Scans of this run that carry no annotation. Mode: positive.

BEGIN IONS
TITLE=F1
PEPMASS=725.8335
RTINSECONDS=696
725.8331 100
706.4868 26
706.1524 24
706.8177 14
409.2681 10
438.2874 9
496.3327 9
467.3119 9
447.2944 8
621.4183 7
505.3346 7
117.0947 7
389.2529 7
380.2469 6
707.1544 6
496.8331 6
554.3710 6
679.4603 6
525.3537 5
563.3785 5
467.8128 5
351.2264 4
175.1357 4
409.7705 4
438.7899 4
680.4677 3
186.1273 3
313.1991 3
525.8525 3
380.7495 3
554.8695 3
157.1075 3
583.3975 3
622.4213 3
612.4133 3
END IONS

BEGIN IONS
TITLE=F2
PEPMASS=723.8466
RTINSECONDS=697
721.1626 100
720.8253 90
721.4968 66
706.4853 47
706.1519 47
438.2899 35
721.8294 32
409.2684 31
447.2934 31
467.3099 30
505.3375 29
496.3314 29
117.0955 28
679.4608 28
563.3752 26
621.4168 25
706.8181 23
380.2459 21
438.7927 21
525.3538 20
389.2522 19
525.8547 16
467.8127 15
554.3704 15
496.8323 14
409.7726 14
175.1350 14
186.1275 13
722.2339 13
233.1774 12
371.2430 11
722.1659 11
583.3952 11
380.7489 11
351.2283 10
157.1251 10
END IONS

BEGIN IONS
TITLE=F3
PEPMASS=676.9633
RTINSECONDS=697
175.1361 100
117.0943 91
675.4452 89
497.3256 84
475.3121 82
511.3387 76
555.3639 75
674.9526 72
496.3300 72
525.3565 70
468.3032 66
439.2787 65
526.3462 64
417.2649 63
676.9613 62
381.2319 62
467.3071 62
505.3331 62
613.4085 60
431.2835 59
533.3471 58
389.2465 58
534.3420 56
438.2760 54
541.3501 52
391.2315 51
671.4426 51
562.3702 50
642.4312 50
490.3099 50
424.2768 49
END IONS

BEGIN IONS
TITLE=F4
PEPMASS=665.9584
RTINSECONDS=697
226.9535 100
496.3268 92
475.8072 88
467.3067 86
504.3277 85
665.9560 83
663.4396 80
583.3940 78
533.3471 74
562.3673 71
525.3544 70
554.3722 70
117.0947 69
446.2863 67
663.6932 64
663.9394 64
438.2806 57
525.8545 57
623.4055 55
409.2697 55
333.1896 55
447.2944 54
475.3127 53
424.2736 52
562.8733 50
620.4076 48
511.3351 47
233.1774 47
388.2490 46
END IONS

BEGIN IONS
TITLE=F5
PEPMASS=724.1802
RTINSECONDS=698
721.1593 100
720.8254 89
467.3099 89
721.4944 88
706.1484 88
706.4857 84
438.2875 82
447.2922 80
563.3763 74
505.3336 73
621.4169 69
679.4583 69
496.3304 63
409.2684 63
389.2513 62
117.0947 58
175.1353 55
525.3503 53
706.8189 48
380.2455 46
721.8270 42
496.8339 41
554.3702 40
438.7912 39
87.0486 34
351.2256 33
467.8102 33
409.7685 31
525.8548 30
371.2428 29
233.1762 28
313.2005 28
583.3950 27
186.1274 27
380.7502 25
99.0842 24
END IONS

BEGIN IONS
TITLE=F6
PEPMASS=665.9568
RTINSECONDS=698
226.9545 100
417.2669 99
663.6933 70
496.3289 64
562.3661 61
663.9405 60
175.1357 55
525.3548 54
438.2904 51
663.4363 49
511.3340 48
621.4160 47
409.2683 44
518.3486 44
612.4078 44
410.2618 43
482.3190 43
475.3053 43
453.2958 43
158.9680 42
533.3459 41
637.4118 40
665.9597 40
620.4163 39
431.2864 39
388.2479 39
END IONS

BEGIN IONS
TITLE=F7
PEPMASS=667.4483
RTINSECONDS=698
667.4474 100
569.3768 10
226.9543 10
533.3485 9
591.3885 9
417.2619 8
475.3028 8
482.3162 8
620.4118 8
563.3740 7
511.3372 7
570.3629 7
117.0941 7
438.2906 7
635.4135 7
175.1349 7
540.3611 6
359.2252 6
409.2640 6
403.2499 6
490.3133 6
447.2947 6
380.2460 6
446.2899 6
388.2437 6
157.1236 6
475.8042 6
461.2977 6
525.8553 6
548.3509 6
END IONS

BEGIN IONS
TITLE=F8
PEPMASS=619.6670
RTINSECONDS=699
619.6653 100
617.4066 13
409.2721 8
438.2876 8
496.3289 7
617.9070 7
467.3048 6
447.2957 6
609.3865 5
525.3478 5
216.9255 4
373.2368 4
555.3760 4
496.8334 4
467.8160 4
583.3880 4
583.8957 4
460.3039 3
313.2007 3
554.3729 3
158.9678 3
226.9557 3
554.8783 3
487.3207 3
90.9831 3
END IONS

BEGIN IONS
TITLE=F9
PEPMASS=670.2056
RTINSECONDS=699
667.1972 100
667.4483 72
666.9457 53
667.6968 46
670.2065 45
667.9484 21
668.1962 8
666.7112 6
655.9391 5
668.4549 4
226.9530 4
158.9676 4
438.2872 3
656.4466 3
475.3092 3
505.3326 3
656.1837 3
467.3107 3
525.8523 3
467.8117 3
667.1181 3
667.7941 3
591.3955 2
447.2874 2
388.2458 2
409.2697 2
117.0950 2
504.3248 2
463.2801 2
666.3801 2
175.1345 2
666.8577 2
497.3299 2
668.1199 2
380.2499 2
583.8967 2
END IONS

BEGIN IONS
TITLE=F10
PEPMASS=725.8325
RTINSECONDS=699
725.8322 100
438.2885 8
409.2679 8
467.3102 7
679.4595 7
505.3348 7
447.2929 6
496.3302 6
389.2509 5
525.3500 5
563.3749 5
380.2476 5
621.4178 5
117.0947 5
706.1489 4
554.3724 4
706.4871 4
467.8116 4
496.8329 4
438.7915 4
525.8541 3
175.1357 3
583.3950 3
233.1760 3
186.1266 3
313.1990 3
409.7690 3
371.2400 2
680.4630 2
706.8207 2
554.8768 2
351.2265 2
331.2113 2
439.2917 2
157.1073 2
380.7498 2
END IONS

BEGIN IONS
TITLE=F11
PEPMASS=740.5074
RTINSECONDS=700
740.5076 100
460.3016 6
489.3214 5
431.2809 5
438.2889 4
496.3304 4
409.2672 4
737.5002 4
433.2780 4
117.0947 4
467.3104 4
723.4842 4
679.4619 4
518.3411 4
447.2928 4
402.2605 4
621.4175 3
665.4440 3
547.3646 3
489.8236 3
389.2505 3
563.3750 3
380.2474 3
175.1362 3
373.2371 3
460.8051 3
607.3997 3
547.8665 3
505.3339 3
491.3210 3
375.2368 2
576.3862 2
525.3531 2
99.0845 2
438.7886 2
554.3701 2
END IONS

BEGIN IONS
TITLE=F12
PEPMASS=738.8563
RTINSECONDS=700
460.3034 100
117.0946 90
433.2783 86
447.2911 83
438.2866 81
409.2678 80
431.2798 80
723.4832 77
518.3439 75
467.3120 72
489.3209 72
380.2468 70
505.3341 68
496.3300 64
563.3760 62
736.7397 61
736.9919 60
665.4406 59
375.2373 57
402.2598 57
175.1358 56
621.4172 56
389.2521 56
491.3168 55
607.4017 53
736.4885 52
525.3514 52
679.4612 52
549.3624 50
554.3724 50
547.3589 49
157.1261 42
737.2420 41
233.1756 40
186.1268 40
373.2401 40
END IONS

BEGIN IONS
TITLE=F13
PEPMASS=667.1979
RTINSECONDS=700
667.1963 100
226.9542 9
554.3700 7
117.0952 7
431.2780 7
525.3539 6
460.2991 6
467.3115 6
438.2878 5
540.3646 5
482.3125 5
504.3307 5
475.3081 5
468.3029 5
505.3322 5
562.3716 5
591.3938 5
447.2944 4
569.8787 4
496.3325 4
175.1365 4
453.2891 4
621.4130 4
563.3625 4
547.3516 4
END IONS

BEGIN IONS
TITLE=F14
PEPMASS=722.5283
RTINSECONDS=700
467.3092 100
438.2892 100
409.2677 97
496.3298 89
679.4584 87
447.2930 86
621.4164 79
525.3524 73
505.3337 72
563.3741 69
389.2516 67
380.2472 59
117.0948 53
554.3737 51
175.1353 51
496.8319 49
438.7902 45
467.8106 43
186.1270 42
583.3910 39
409.7696 39
313.2015 35
351.2274 35
233.1769 35
525.8551 34
680.4634 34
331.2100 29
99.0836 29
554.8742 29
157.1057 28
157.1253 25
371.2406 25
720.8306 23
583.8928 23
380.7493 23
448.2964 22
END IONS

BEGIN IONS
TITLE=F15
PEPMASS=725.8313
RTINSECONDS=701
725.8319 100
438.2883 8
467.3098 8
409.2669 8
447.2923 8
496.3300 7
679.4588 6
525.3506 6
505.3336 6
380.2469 6
621.4180 5
389.2521 5
563.3748 5
554.3721 4
117.0946 4
409.7711 4
467.8117 4
496.8313 3
438.7903 3
583.3939 3
554.8726 3
186.1270 3
175.1359 3
525.8549 3
351.2254 3
680.4635 2
313.2007 2
371.2410 2
157.1071 2
612.4130 2
706.1491 2
380.7489 2
706.4857 2
157.1244 2
233.1770 2
583.8950 2
END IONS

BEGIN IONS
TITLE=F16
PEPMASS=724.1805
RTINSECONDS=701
438.2881 100
467.3098 95
496.3298 77
447.2921 71
621.4166 70
409.2677 70
679.4599 70
505.3327 69
563.3762 64
117.0946 58
389.2513 57
380.2473 51
467.8109 50
525.3520 47
554.3737 46
175.1352 44
496.8327 37
583.3917 35
438.7907 33
525.8546 32
409.7702 31
680.4615 28
186.1260 27
554.8727 26
448.2966 26
622.4225 24
233.1779 24
351.2253 24
157.1066 23
380.7473 22
583.8958 22
506.3399 22
157.1244 19
331.2097 19
721.1569 18
END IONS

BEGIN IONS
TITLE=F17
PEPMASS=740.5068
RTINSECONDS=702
740.5074 100
489.3204 5
467.3106 5
438.2893 5
460.3004 5
431.2795 5
737.4975 4
496.3285 4
117.0951 4
402.2597 4
409.2673 4
518.3432 4
389.2504 4
723.4838 3
447.2932 3
665.4428 3
547.3647 3
433.2769 3
505.3347 3
621.4166 3
679.4584 3
491.3182 3
576.3825 3
607.3998 3
563.3762 3
380.2471 3
186.1272 3
409.7702 2
496.8291 2
467.8091 2
489.8258 2
175.1360 2
157.1244 2
375.2344 2
525.3493 2
460.8029 2
END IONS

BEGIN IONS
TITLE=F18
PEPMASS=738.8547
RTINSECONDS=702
467.3105 100
447.2923 86
431.2807 78
460.3007 78
409.2673 77
518.3440 75
723.4837 73
496.3279 72
621.4198 70
438.2882 69
489.3212 69
736.7368 68
665.4412 65
117.0947 65
175.1358 65
679.4593 60
525.3516 60
547.3649 59
402.2599 59
505.3350 57
389.2521 57
563.3754 56
607.4016 56
491.3177 54
737.2415 51
433.2756 50
576.3840 49
467.8122 47
736.9843 46
460.7995 44
549.3611 42
373.2361 42
233.1759 42
736.4916 41
605.4081 39
99.0851 39
END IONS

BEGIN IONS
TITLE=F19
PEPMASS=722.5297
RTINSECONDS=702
467.3079 100
438.2872 93
496.3292 84
409.2671 81
447.2921 77
679.4588 76
525.3515 72
505.3328 71
389.2512 65
621.4174 64
563.3726 64
380.2465 61
117.0945 60
467.8095 48
438.7891 44
175.1358 42
554.3712 42
583.3923 40
409.7702 39
496.8320 37
525.8529 34
186.1263 31
233.1756 30
371.2427 30
351.2273 30
680.4606 29
313.1985 26
554.8713 25
157.1238 21
612.4152 21
622.4199 21
331.2099 21
157.1074 20
380.7501 20
583.8970 20
342.2221 19
END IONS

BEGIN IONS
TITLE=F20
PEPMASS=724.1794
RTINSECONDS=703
438.2881 100
447.2914 98
467.3081 95
621.4156 89
496.3282 88
679.4573 84
505.3330 82
389.2502 77
409.2671 75
525.3495 72
563.3744 70
380.2452 56
117.0947 51
554.3705 49
467.8105 48
175.1358 48
438.7884 44
351.2256 41
496.8311 41
525.8502 39
409.7685 36
186.1269 35
233.1766 34
680.4600 34
157.1253 30
554.8732 30
313.1976 29
371.2401 29
583.3916 27
622.4178 27
564.3778 26
99.0842 25
331.2100 23
380.7492 22
448.2928 22
157.1072 22
END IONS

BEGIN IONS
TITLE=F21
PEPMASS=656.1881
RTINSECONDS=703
656.1880 100
496.3293 5
467.3071 4
511.3325 4
438.2825 4
547.3677 4
117.0959 4
525.3395 4
569.3809 4
447.2883 4
533.3416 4
417.2593 4
642.4323 4
621.4144 4
477.3002 4
651.4305 3
226.9530 3
606.3997 3
635.4125 3
424.2776 3
598.9007 3
583.3901 3
584.3809 3
366.2284 3
540.3594 3
453.2906 3
535.3439 3
175.1328 3
157.1263 3
END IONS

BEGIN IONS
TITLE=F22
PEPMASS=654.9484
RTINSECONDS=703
652.4230 100
651.4258 88
496.3309 86
447.2902 85
482.3114 85
424.2769 81
497.3200 81
511.3332 75
554.3740 72
453.2916 72
489.3241 70
467.3084 68
158.9679 66
504.3256 65
446.2840 62
438.2867 58
540.3495 56
569.3738 54
482.8126 53
490.3072 51
654.9426 51
598.4014 51
432.2772 50
652.9352 50
226.9518 50
518.3448 46
175.1345 45
511.8259 45
453.7897 44
468.2952 44
533.3402 43
END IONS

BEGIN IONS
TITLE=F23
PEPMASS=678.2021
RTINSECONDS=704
678.2010 100
467.3080 9
583.3953 9
438.2891 9
496.3281 8
659.2007 7
117.0946 6
554.3639 6
496.8395 6
525.3509 5
409.2664 5
433.2677 5
612.4161 5
665.4238 5
675.4448 5
641.4340 5
675.9514 5
525.8566 5
669.4099 5
437.2396 4
676.4432 4
431.2757 4
549.3433 4
625.3715 4
133.0883 4
371.2433 4
447.2910 4
555.3661 4
526.3372 4
547.8641 4
END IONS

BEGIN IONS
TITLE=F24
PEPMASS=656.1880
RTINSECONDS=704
656.1861 100
554.3726 5
453.2927 5
424.2719 4
475.2997 4
496.3265 4
490.3167 4
467.3088 4
409.7695 4
438.7880 4
410.2514 3
511.3366 3
117.0942 3
540.3561 3
468.3075 3
477.3018 3
562.3655 3
654.4314 3
226.9548 3
526.3391 3
402.2571 3
519.3369 3
403.2492 3
388.2473 3
563.3718 3
583.3826 3
431.2831 3
569.3732 3
438.2850 3
360.2129 3
END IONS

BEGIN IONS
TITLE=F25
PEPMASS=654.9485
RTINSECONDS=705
482.3137 100
226.9530 87
446.2820 76
403.2493 72
389.2493 71
554.3749 70
117.0956 70
453.2849 70
395.2611 68
627.4160 67
151.0871 66
511.3368 63
461.2913 63
569.3761 63
460.3040 62
489.3192 61
175.1366 60
628.4175 59
548.3552 57
424.2735 56
653.4013 56
651.4360 55
621.4092 55
525.3469 55
438.2846 54
467.3107 53
598.9047 53
388.2408 52
158.9670 51
518.8354 51
END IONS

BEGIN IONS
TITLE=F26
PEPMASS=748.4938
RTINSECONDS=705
725.8300 100
725.4944 95
726.1644 63
726.4996 33
726.8330 11
745.1713 7
744.8364 6
745.5126 6
727.1723 5
745.8388 4
746.1699 3
726.0350 3
727.5092 2
117.0942 2
728.7382 2
226.9525 2
725.7336 2
725.9658 2
99.0837 2
744.5072 1
726.3437 1
175.1363 1
726.6900 1
728.9949 1
746.5115 1
728.4946 1
511.3307 1
725.0944 1
453.2923 1
725.3623 1
540.3643 1
727.8432 1
216.9237 1
395.2453 1
259.1643 1
723.4898 1
END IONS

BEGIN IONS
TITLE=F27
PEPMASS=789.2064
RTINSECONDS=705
789.2038 100
740.5029 5
725.4955 4
446.2862 4
175.1352 4
117.0950 4
504.3272 4
99.0843 3
475.3074 3
740.1740 3
725.8314 3
562.3671 3
679.4571 3
737.4991 3
157.1243 3
740.8397 3
496.3278 3
533.3441 3
695.4559 3
447.2904 3
753.4966 3
563.3717 3
438.7936 3
467.3063 3
554.3748 3
525.3490 2
505.3331 2
438.2858 2
620.4074 2
409.2702 2
726.1698 2
389.2521 2
463.2914 2
467.8106 2
621.4187 2
591.3885 2
END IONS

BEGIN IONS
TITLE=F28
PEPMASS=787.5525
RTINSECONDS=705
740.5032 100
740.8386 99
117.0935 82
446.2821 82
621.4161 78
737.5004 78
438.2897 76
496.3309 73
504.3249 73
467.3073 72
740.1674 69
157.1248 68
409.2653 65
447.2938 63
417.2587 60
475.3041 60
726.1610 60
525.3450 54
438.7888 51
380.2468 51
679.4569 51
533.3461 48
463.2866 48
725.4796 46
554.3669 46
175.1334 46
424.2771 45
505.3318 44
115.0793 44
563.3768 43
784.1939 42
785.5117 41
405.2418 41
637.4073 39
753.4894 39
388.7489 38
END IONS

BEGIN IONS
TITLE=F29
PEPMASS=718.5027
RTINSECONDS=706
447.2897 100
467.3083 97
438.2863 89
505.3322 88
496.3284 83
389.2494 82
409.2659 79
679.4562 78
117.0948 76
563.3729 69
621.4142 67
525.3489 58
380.2453 54
175.1357 54
714.9778 47
233.1748 38
715.2271 37
438.7894 37
554.3732 35
351.2243 34
467.8072 32
313.1977 32
186.1277 31
371.2399 31
496.8277 31
99.0845 31
409.7700 29
331.2092 27
115.0789 26
157.1070 26
525.8535 25
215.1466 25
715.4755 25
157.1236 24
612.4082 24
583.3885 22
END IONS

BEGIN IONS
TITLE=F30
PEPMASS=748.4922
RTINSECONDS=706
725.8293 100
725.4957 98
726.1630 67
726.4977 35
726.8350 16
745.1753 11
745.5113 11
744.8359 9
727.1635 5
745.8419 5
746.1638 3
728.7316 3
727.4960 2
744.4992 2
728.9838 2
726.3681 2
726.7590 2
729.2322 2
226.9544 2
117.0946 1
725.2885 1
703.9766 1
706.7228 1
725.9926 1
431.2851 1
467.3063 1
724.8279 1
725.6808 1
703.4642 1
746.4837 1
737.5047 1
175.1330 1
706.4792 1
748.4887 1
END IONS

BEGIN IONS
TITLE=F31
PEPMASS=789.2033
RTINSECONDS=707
789.2034 100
725.8325 6
117.0938 5
446.2853 5
475.3055 4
725.4954 4
496.3289 4
562.3668 4
417.2636 4
438.2838 4
740.5002 3
525.3499 3
409.2654 3
533.3490 3
447.2905 3
737.4926 3
505.3297 3
475.8064 3
389.2462 3
753.4857 3
504.3294 3
175.1354 3
157.1258 3
562.8692 3
482.3131 3
409.7725 3
621.4128 3
679.4559 2
726.1730 2
563.3728 2
380.2448 2
467.8109 2
521.3239 2
740.1824 2
533.8523 2
463.2843 2
END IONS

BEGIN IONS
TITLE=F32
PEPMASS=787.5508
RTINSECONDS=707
475.3052 100
438.2890 91
467.3109 88
533.3404 80
504.3248 79
446.2868 78
737.4946 71
695.4479 70
117.0946 70
621.4129 67
505.3304 65
446.7885 62
591.3901 62
99.0851 60
417.2607 59
740.4987 59
87.0486 58
725.8343 58
447.2912 55
620.4140 54
496.3286 54
115.0778 54
388.2415 53
389.2515 53
740.1735 52
562.3679 51
785.5122 51
175.1345 50
233.1769 49
533.8516 48
405.2485 46
637.4113 45
504.8277 43
753.4975 43
157.1246 43
679.4569 42
END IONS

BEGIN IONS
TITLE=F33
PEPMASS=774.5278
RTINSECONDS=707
774.5273 100
725.8325 21
725.4955 12
726.1669 10
496.3261 6
511.3323 5
438.2844 5
467.3071 5
482.3089 5
453.2908 4
737.4996 4
726.4959 4
117.0941 4
395.2501 4
447.2917 4
175.1341 4
709.4654 4
525.8521 4
409.2640 3
679.4594 3
424.2693 3
419.2596 3
477.3034 3
621.4132 3
540.3538 3
598.3951 3
651.4245 3
767.5091 3
569.3766 3
583.3909 3
540.8525 3
554.3714 3
99.0840 3
563.3724 3
535.3460 3
467.8070 2
END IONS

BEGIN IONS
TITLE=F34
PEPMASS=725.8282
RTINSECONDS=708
725.8286 100
438.2867 8
467.3067 7
409.2661 6
496.3272 6
447.2900 6
679.4551 5
621.4144 5
389.2488 5
525.3493 5
505.3323 5
380.2457 4
563.3730 4
554.3687 4
467.8082 4
438.7881 4
117.0939 3
496.8279 3
525.8495 3
409.7670 3
175.1344 3
554.8700 2
371.2388 2
583.3878 2
680.4567 2
186.1253 2
157.1057 2
351.2245 2
313.1981 2
233.1759 2
622.4175 2
331.2096 2
99.0840 2
157.1243 2
380.7468 2
583.8926 1
END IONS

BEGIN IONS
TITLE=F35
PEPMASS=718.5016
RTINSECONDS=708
438.2880 100
447.2908 99
467.3079 96
505.3322 85
409.2665 81
496.3266 76
117.0941 75
389.2504 74
563.3729 73
621.4139 70
679.4571 69
525.3476 68
380.2458 57
175.1339 53
714.9751 46
554.3682 44
438.7892 38
233.1760 35
186.1261 35
313.1977 34
583.3903 34
715.2239 32
467.8094 30
157.1243 29
371.2407 29
680.4564 28
496.8326 27
108.0887 27
115.0789 25
351.2228 25
331.2091 25
409.7659 25
715.4804 22
81.0355 22
157.1058 22
622.4206 21
END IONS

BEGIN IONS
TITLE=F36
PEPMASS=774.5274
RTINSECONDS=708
774.5270 100
725.4942 14
725.8275 13
726.1671 8
482.3139 6
467.3084 5
424.2709 4
395.2499 4
438.2868 4
447.2906 4
117.0947 4
453.2897 4
496.3283 4
175.1350 4
511.3381 4
525.3488 4
505.3386 4
409.2646 3
726.4977 3
540.3507 3
737.5000 3
467.8084 3
366.2314 3
511.8360 3
767.5152 3
477.3026 3
554.3689 3
215.1470 3
679.4586 3
709.4636 3
651.4269 3
389.2492 2
419.2581 2
233.1753 2
157.1237 2
433.2785 2
END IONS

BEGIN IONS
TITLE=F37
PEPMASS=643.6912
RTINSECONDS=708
640.4066 100
641.4107 84
640.9118 79
431.2786 54
175.1352 41
447.2915 39
409.2627 35
518.3391 31
554.3698 31
438.2951 28
490.3204 28
133.0876 27
496.3264 27
641.9297 27
497.3224 26
460.2968 25
389.2486 25
216.9272 24
403.2501 23
526.3353 23
641.6775 23
448.2919 21
460.7982 21
605.3978 21
525.3483 20
555.3545 20
345.2072 20
467.3048 20
END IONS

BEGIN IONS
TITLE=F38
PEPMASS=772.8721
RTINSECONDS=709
725.8294 100
725.4943 80
726.1607 72
438.2846 34
117.0942 33
226.9536 31
496.3279 31
482.3140 30
395.2509 29
467.3133 29
679.4579 28
540.3521 28
767.5081 27
453.2890 26
424.2714 25
511.3322 24
453.7895 21
175.1358 21
233.1745 20
447.2879 20
467.8053 19
651.4250 19
99.0836 19
598.3949 18
87.0478 18
409.2662 18
419.2621 18
505.3316 18
496.8323 17
726.4917 17
389.2489 17
680.4626 16
361.2231 16
525.3437 16
621.4165 16
477.3029 16
END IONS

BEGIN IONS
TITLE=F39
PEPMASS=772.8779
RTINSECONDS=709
725.8281 100
725.4963 72
726.1658 60
438.2856 50
226.9525 47
117.0942 43
409.2669 39
175.1350 37
482.3136 36
511.3327 36
467.3082 35
453.2918 35
679.4532 35
424.2712 34
726.4984 33
395.2496 31
467.8100 30
496.3282 30
505.3372 29
447.2899 29
389.2510 28
540.3494 28
419.2602 27
157.1245 27
767.5093 27
569.3741 27
737.4982 27
477.3014 27
186.1255 24
525.3460 24
540.8616 23
563.3697 21
709.4707 20
583.3903 20
593.3837 20
453.7954 17
END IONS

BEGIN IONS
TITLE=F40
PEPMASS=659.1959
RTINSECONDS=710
656.1854 100
656.4354 74
656.6887 49
655.9354 49
659.1942 33
656.9380 20
657.1885 9
645.1808 7
657.4349 5
644.9259 4
226.9514 3
525.3497 3
90.9820 3
438.2860 2
216.9227 2
540.3498 2
409.2633 2
453.2881 2
657.1113 2
380.2487 2
656.3242 2
496.3315 2
621.4098 2
482.3134 2
657.6938 2
467.3058 2
554.3609 2
395.2532 2
583.3893 2
447.2946 2
424.2813 1
656.7709 1
657.0089 1
END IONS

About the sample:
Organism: Mus musculus
Acquired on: impact
Preparation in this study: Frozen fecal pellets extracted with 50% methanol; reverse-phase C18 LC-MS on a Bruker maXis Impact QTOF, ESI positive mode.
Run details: time: day 64 post-infection; infection phase: post; health: healthy; method: LC-MS C18 positive ESI, maXis Impact; latitude and longitude as deposited: 32.84 N, 117.26 W; extract: 50% methanol; treatment: uninfected control; material: feces
Tags: Chagas, fecal, Trypanosoma cruzi
